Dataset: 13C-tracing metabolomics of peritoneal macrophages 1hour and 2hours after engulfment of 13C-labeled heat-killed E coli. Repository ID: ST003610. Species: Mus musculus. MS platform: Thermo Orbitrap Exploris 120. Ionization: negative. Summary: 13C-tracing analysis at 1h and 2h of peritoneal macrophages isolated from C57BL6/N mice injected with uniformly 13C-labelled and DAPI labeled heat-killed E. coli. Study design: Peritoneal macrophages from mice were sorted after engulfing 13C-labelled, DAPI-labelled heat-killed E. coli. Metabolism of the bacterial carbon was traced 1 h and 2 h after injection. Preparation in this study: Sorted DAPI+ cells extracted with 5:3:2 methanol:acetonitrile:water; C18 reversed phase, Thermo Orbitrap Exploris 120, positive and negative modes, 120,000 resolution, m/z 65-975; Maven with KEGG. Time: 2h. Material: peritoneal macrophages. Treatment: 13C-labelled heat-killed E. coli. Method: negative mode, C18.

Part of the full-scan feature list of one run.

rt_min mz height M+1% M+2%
3.03 132.900 9.7e5 - -
3.03 421.148 8.9e5 - -
3.03 116.929 2.2e7 - -
3.03 134.895 1.9e7 - -
3.03 145.963 1.9e6 - -
3.03 486.274 6.1e5 - -
3.04 481.331 6.5e5 - -
3.06 511.359 2.2e7 - -
3.06 485.271 2.0e6 - -
3.06 589.336 1.7e6 - -
3.06 588.342 1.6e6 - -
3.06 487.268 8.2e5 - -
3.06 369.268 5.9e5 - -
3.07 281.249 5.3e6 21 -
3.07 611.544 1.0e6 44 -
3.07 572.482 6.9e5 59 34
3.07 365.250 6.8e5 - -
3.08 117.929 2.9e6 - -
3.08 135.895 1.9e6 - -
3.08 145.963 1.8e6 - -
3.09 155.866 9.7e5 - -
3.09 116.929 2.4e7 - -
3.09 794.547 5.9e5 - -
3.12 117.929 2.6e6 - -
3.13 145.963 1.9e6 - -
3.16 134.895 1.3e7 - -
3.16 112.986 7.3e5 - -
3.17 117.929 3.0e6 - -
3.17 114.934 1.4e6 - -
3.17 80.917 6.3e5 - -
3.18 136.892 4.1e6 - -
3.18 118.927 8.2e5 - -
3.18 116.929 2.4e7 - -
3.18 341.174 1.2e7 - -
3.19 153.869 1.4e6 - -
3.19 842.547 6.7e5 - -
3.19 768.530 6.1e5 - -
3.22 134.895 1.2e7 - -
3.23 136.892 4.3e6 - -
3.23 135.895 1.8e6 - -
3.23 116.929 2.5e7 - -
3.24 401.141 7.4e5 - -
3.25 116.929 2.5e7 - -
3.25 117.929 2.9e6 - -
3.26 277.051 1.8e6 - -
3.26 393.278 8.0e5 28 34
3.26 145.963 1.8e6 - -
3.27 158.939 3.4e6 - -
3.27 117.929 2.8e6 - -
3.27 269.249 5.7e5 20 -
3.28 344.175 7.4e5 - -
3.29 136.892 4.5e6 - -
3.29 135.895 1.8e6 - -
3.29 145.963 1.7e6 - -
3.31 145.963 1.7e6 - -
3.32 343.171 4.9e6 - -
3.32 342.178 1.4e6 - -
3.33 116.929 2.5e7 - -
3.33 347.094 6.6e5 - -
3.35 116.929 2.5e7 - -
3.35 342.173 6.6e5 - -
3.35 134.895 1.2e7 - -
3.35 145.963 1.7e6 - -
3.35 118.927 8.4e5 - -
3.35 126.965 5.9e5 - -
3.37 136.892 4.2e6 - -
3.38 117.929 3.1e6 - -
3.38 145.963 1.7e6 - -
3.39 80.917 5.7e5 - -
3.40 367.269 9.6e5 - -
3.41 158.939 3.4e6 - -
3.42 116.929 2.7e7 - -
3.42 117.929 3.1e6 - -
3.42 135.895 1.4e6 9 -
3.43 116.929 2.4e7 - -
3.43 145.963 1.8e6 - -
3.45 509.362 5.9e7 33 -
3.45 512.362 6.7e6 - -
3.45 677.550 6.7e6 53 41
3.45 569.329 2.9e6 35 40
3.45 653.459 2.0e6 49 43
3.45 746.513 6.5e5 - -
3.45 523.378 9.3e5 - -
3.46 513.356 1.1e6 - -
3.47 116.929 2.6e7 - -
3.47 513.366 9.2e5 - -
3.50 775.549 6.3e5 - -
3.53 367.269 8.4e5 - -
3.54 158.939 3.9e6 - -
3.54 680.549 1.4e6 - -
3.54 751.585 6.4e5 - -
3.54 117.929 3.3e6 - -
3.55 750.591 7.5e5 - -
3.55 158.939 3.5e6 - -
3.56 136.892 4.2e6 - -
3.56 145.963 1.8e6 - -
3.57 135.895 2.0e6 - -
3.58 319.241 4.0e6 19 31
3.58 283.264 5.8e7 19 2
3.58 613.560 5.6e6 41 8
